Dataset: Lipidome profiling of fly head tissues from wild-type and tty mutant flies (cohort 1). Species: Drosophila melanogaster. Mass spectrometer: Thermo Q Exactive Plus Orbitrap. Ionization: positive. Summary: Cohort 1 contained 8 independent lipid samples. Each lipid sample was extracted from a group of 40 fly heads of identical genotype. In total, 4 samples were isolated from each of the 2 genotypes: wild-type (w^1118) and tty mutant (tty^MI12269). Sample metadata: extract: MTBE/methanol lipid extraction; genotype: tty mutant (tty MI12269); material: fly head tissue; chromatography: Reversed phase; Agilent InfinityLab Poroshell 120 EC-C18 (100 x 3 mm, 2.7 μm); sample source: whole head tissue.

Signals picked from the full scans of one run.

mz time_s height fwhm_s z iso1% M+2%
363.304 761 1.0e5 5 - - -
361.184 761 7.8e4 4 - - -
495.441 761 7.7e4 8 - - -
887.647 761 7.1e4 11 - - -
740.543 762 2.5e5 8 1 40 -
430.389 762 1.2e5 25 - - -
656.482 762 1.1e5 13 - - -
723.517 762 9.1e4 9 - - -
805.643 762 7.2e4 2 - - -
935.751 762 6.7e4 6 - - -
802.578 762 6.6e4 6 - - -
791.626 762 5.8e4 8 - - -
673.544 762 2.5e5 9 1 27 -
714.551 762 1.9e5 11 1 56 -
708.457 762 1.5e5 4 - - -
759.958 762 7.2e4 3 - - -
368.264 762 6.9e4 17 - - -
502.410 762 5.2e4 4 - - -
690.552 763 5.6e5 10 1 41 -
807.557 763 5.4e5 14 - - -
663.507 763 3.7e5 13 1 38 -
774.564 763 2.8e5 15 - - -
758.472 763 2.7e5 8 - - -
819.952 763 1.0e5 6 2 109 -
904.591 763 9.2e4 12 - - -
553.510 763 7.3e4 12 - - -
738.647 763 6.2e4 5 - - -
776.519 763 3.7e5 9 - - -
483.460 763 2.4e5 10 - - -
407.388 763 1.6e5 15 - - -
646.500 763 1.2e5 12 - - -
465.449 763 1.0e5 12 - - -
385.415 763 9.4e4 9 - - -
654.530 763 9.4e4 9 - - -
424.297 763 9.0e4 5 - - -
355.357 763 8.3e4 8 - - -
524.303 763 8.0e4 10 - - -
552.298 763 7.5e4 9 - - -
737.942 763 7.3e4 16 - - -
650.005 763 7.0e4 16 - - -
